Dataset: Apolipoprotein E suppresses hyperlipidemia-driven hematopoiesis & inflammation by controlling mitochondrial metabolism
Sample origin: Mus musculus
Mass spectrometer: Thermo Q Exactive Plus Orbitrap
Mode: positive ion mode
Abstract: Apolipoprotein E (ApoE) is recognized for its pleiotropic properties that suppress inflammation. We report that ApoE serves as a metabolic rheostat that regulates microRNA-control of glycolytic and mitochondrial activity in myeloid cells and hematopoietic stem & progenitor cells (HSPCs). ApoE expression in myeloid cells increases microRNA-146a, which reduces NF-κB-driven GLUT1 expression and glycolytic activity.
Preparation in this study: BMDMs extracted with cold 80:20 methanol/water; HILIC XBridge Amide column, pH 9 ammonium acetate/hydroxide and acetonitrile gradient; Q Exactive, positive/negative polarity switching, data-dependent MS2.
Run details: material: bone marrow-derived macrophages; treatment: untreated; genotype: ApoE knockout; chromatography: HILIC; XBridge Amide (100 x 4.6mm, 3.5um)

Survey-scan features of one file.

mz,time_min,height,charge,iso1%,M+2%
286.952,11.65,5.7e4,-,-,-
452.998,11.65,4.4e4,-,-,-
362.957,11.65,4.2e4,-,-,-
260.053,11.68,4.4e5,-,-,-
426.987,11.68,3.2e5,-,-,-
282.035,11.68,2.3e5,-,-,-
370.052,11.68,2.1e5,-,-,-
304.017,11.68,1.5e5,-,-,-
392.034,11.68,1.3e5,-,-,-
325.999,11.68,9.2e4,-,-,-
180.987,11.68,8.4e4,-,-,-
213.123,11.68,3.6e4,-,-,-
348.070,11.74,4.7e5,-,-,-
187.005,11.74,1.9e5,-,-,-
202.943,11.74,1.7e5,-,-,-
220.081,11.74,1.3e5,-,-,-
345.126,11.74,8.3e4,-,-,-
460.154,11.74,7.3e4,-,-,-
178.925,11.74,6.1e4,-,-,-
398.129,11.74,5.4e4,-,-,-
241.130,11.74,4.4e4,-,-,-
222.907,11.74,3.7e4,-,-,-
74.060,11.76,8.0e5,-,-,-
144.927,11.76,5.5e5,-,-,-
306.129,11.76,3.7e5,-,-,-
219.097,11.76,3.1e5,-,-,-
328.111,11.76,1.9e5,-,-,-
323.145,11.76,1.8e5,-,-,-
438.171,11.76,1.3e5,-,-,-
194.988,11.76,1.2e5,-,-,-
241.079,11.76,1.1e5,-,-,-
216.969,11.76,7.9e4,-,-,-
263.061,11.76,7.0e4,-,-,-
126.022,11.76,6.9e4,-,-,-
271.078,11.76,6.8e4,-,-,-
350.093,11.76,6.4e4,-,-,-
218.917,11.76,4.7e4,-,-,-
216.099,11.76,3.9e4,-,-,-
212.149,11.76,3.2e4,-,-,-
393.286,11.76,3.2e4,-,-,-
102.074,11.76,3.0e4,-,-,-
262.982,11.79,5.6e5,-,-,-
412.113,11.79,7.1e4,-,-,-
298.972,11.79,6.9e4,-,-,-
64.022,11.79,5.6e4,-,-,-
227.114,11.82,5.2e5,1,12,-
218.943,11.82,2.7e5,-,-,-
249.096,11.82,1.6e5,-,-,-
464.129,11.82,9.4e4,-,-,-
402.957,11.82,6.3e4,-,-,-
442.147,11.85,2.5e5,1,28,-
238.951,11.85,2.1e5,-,-,-
560.078,11.85,1.6e5,-,-,-
320.954,11.85,9.6e4,-,-,-
197.975,11.85,6.2e4,-,-,-
84.057,11.85,6.0e4,-,-,-
369.066,11.85,5.5e4,-,-,-
266.119,11.85,5.2e4,-,-,-
220.941,11.85,5.1e4,-,-,-
196.941,11.85,5.1e4,-,-,-
267.006,11.85,4.9e4,-,-,-
331.111,11.88,1.1e6,1,14,-
205.082,11.88,7.3e5,-,-,-
156.948,11.88,5.3e5,-,-,-
134.966,11.88,5.1e5,-,-,-
353.093,11.88,3.8e5,-,-,-
216.985,11.88,3.0e5,-,-,-
96.922,11.88,3.0e5,-,-,-
376.090,11.88,2.6e5,-,-,-
473.120,11.88,1.4e5,-,-,-
249.046,11.88,1.4e5,-,-,-
173.021,11.88,1.3e5,-,-,-
238.967,11.88,1.1e5,-,-,-
238.092,11.88,1.0e5,-,-,-
347.085,11.88,9.5e4,-,-,-
582.060,11.88,7.9e4,-,-,-
435.096,11.88,7.4e4,-,-,-
146.014,11.88,7.0e4,-,-,-
211.273,11.88,7.0e4,-,-,-
298.960,11.88,6.6e4,-,-,-
232.959,11.88,6.5e4,-,-,-
266.160,11.88,6.4e4,-,-,-
195.003,11.88,5.7e4,-,-,-
214.907,11.88,5.5e4,-,-,-
186.076,11.88,5.2e4,-,-,-
271.028,11.88,4.9e4,-,-,-
227.064,11.90,1.7e5,-,-,-
398.072,11.90,1.5e5,-,-,-
204.087,11.90,1.4e5,-,-,-
172.922,11.90,1.1e5,-,-,-
345.106,11.90,1.0e5,-,-,-
420.054,11.90,7.5e4,-,-,-
455.094,11.90,5.9e4,-,-,-
226.047,11.90,3.9e4,-,-,-
99.055,11.90,3.9e4,-,-,-
388.183,11.90,3.9e4,-,-,-
157.097,11.90,3.6e4,-,-,-
103.087,11.90,2.8e4,-,-,-
296.097,11.93,1.6e5,-,-,-
433.112,11.93,1.1e5,-,-,-
140.143,11.93,4.5e4,-,-,-
291.119,11.93,4.5e4,-,-,-
146.165,11.96,1.0e6,1,8,-
175.993,11.96,2.2e5,-,-,-
235.092,11.96,2.0e5,-,-,-
150.940,11.96,1.1e5,-,-,-
318.079,11.96,6.3e4,-,-,-
257.983,11.96,4.6e4,-,-,-
254.925,11.96,4.6e4,-,-,-
381.150,11.96,4.4e4,-,-,-
279.056,11.96,4.1e4,-,-,-
262.104,11.96,4.0e4,-,-,-
340.061,11.96,3.2e4,-,-,-
191.066,11.99,7.3e5,1,7,-
431.072,11.99,1.4e5,-,-,-
235.030,11.99,1.2e5,-,-,-
213.048,11.99,8.3e4,-,-,-
453.054,11.99,6.0e4,-,-,-
154.215,11.99,3.9e4,-,-,-
147.084,11.99,3.7e4,-,-,-
257.012,12.02,5.5e4,-,-,-
138.906,12.02,3.0e4,-,-,-
318.129,12.05,1.4e5,-,-,-
98.919,12.05,8.7e4,-,-,-
294.155,12.05,4.0e4,-,-,-
129.139,12.07,6.5e4,-,-,-
251.979,12.07,3.8e4,-,-,-
120.081,12.07,3.3e4,-,-,-
153.063,12.10,2.0e5,-,-,-
420.107,12.10,1.8e5,-,-,-
442.089,12.10,7.0e4,-,-,-
493.313,12.10,3.5e4,-,-,-
133.076,12.10,2.9e4,-,-,-
217.105,12.13,2.3e5,-,-,-
349.183,12.13,1.0e5,-,-,-
276.119,12.13,9.9e4,-,-,-
393.209,12.13,7.1e4,-,-,-
360.127,12.13,4.3e4,-,-,-
170.092,12.13,3.3e4,-,-,-
222.074,12.13,3.1e4,-,-,-
208.025,12.13,3.1e4,-,-,-
164.128,12.13,2.9e4,-,-,-
686.097,12.16,1.2e6,1,24,7
708.079,12.16,4.7e5,1,26,-
369.007,12.16,2.0e5,-,-,-
73.790,12.16,1.9e5,-,-,-
105.039,12.16,1.1e5,-,-,-
73.789,12.16,1.0e5,-,-,-
702.071,12.16,8.9e4,-,-,-
724.052,12.16,7.0e4,-,-,-
790.081,12.16,6.1e4,-,-,-
302.103,12.16,5.7e4,-,-,-
304.061,12.16,5.1e4,-,-,-
766.037,12.16,4.8e4,-,-,-
402.097,12.16,4.6e4,-,-,-
390.989,12.16,4.5e4,-,-,-
123.060,12.16,3.5e4,-,-,-
245.115,12.16,3.2e4,-,-,-
457.161,12.16,3.2e4,-,-,-
388.183,12.16,3.0e4,-,-,-
187.045,12.16,2.9e4,-,-,-
136.076,12.16,2.8e4,-,-,-
325.043,12.19,6.0e5,1,10,-
342.069,12.19,1.9e5,-,-,-
158.165,12.19,1.2e5,-,-,-
690.007,12.19,7.3e4,-,-,-
98.060,12.19,5.0e4,-,-,-
124.052,12.19,4.1e4,-,-,-
146.118,12.19,3.1e4,-,-,-
171.132,12.19,3.1e4,-,-,-
344.113,12.19,3.0e4,-,-,-
731.991,12.19,2.7e4,-,-,-
625.114,12.22,1.0e6,1,18,-
630.070,12.22,9.9e5,1,19,6
652.052,12.22,4.5e5,1,19,-
204.086,12.22,2.7e5,-,-,-
347.025,12.22,2.4e5,-,-,-
674.033,12.22,2.0e5,-,-,-
646.044,12.22,1.2e5,-,-,-
668.026,12.22,1.1e5,-,-,-
384.981,12.22,6.9e4,-,-,-
422.036,12.22,6.8e4,-,-,-
186.076,12.22,5.7e4,-,-,-
138.055,12.22,5.4e4,-,-,-
282.118,12.22,4.3e4,-,-,-
273.167,12.22,3.9e4,-,-,-
346.020,12.28,1.4e5,-,-,-
231.098,12.28,7.6e4,-,-,-
367.134,12.28,6.4e4,-,-,-
368.002,12.28,4.0e4,-,-,-
271.104,12.30,1.1e5,-,-,-
104.996,12.30,1.1e5,-,-,-
242.053,12.30,3.1e4,-,-,-
89.071,12.30,2.9e4,-,-,-
186.989,12.33,9.6e4,-,-,-
187.004,12.33,7.2e4,-,-,-
302.063,12.33,6.6e4,-,-,-
398.129,12.33,4.9e4,-,-,-
286.952,12.33,2.8e4,-,-,-
75.063,12.33,2.8e4,-,-,-
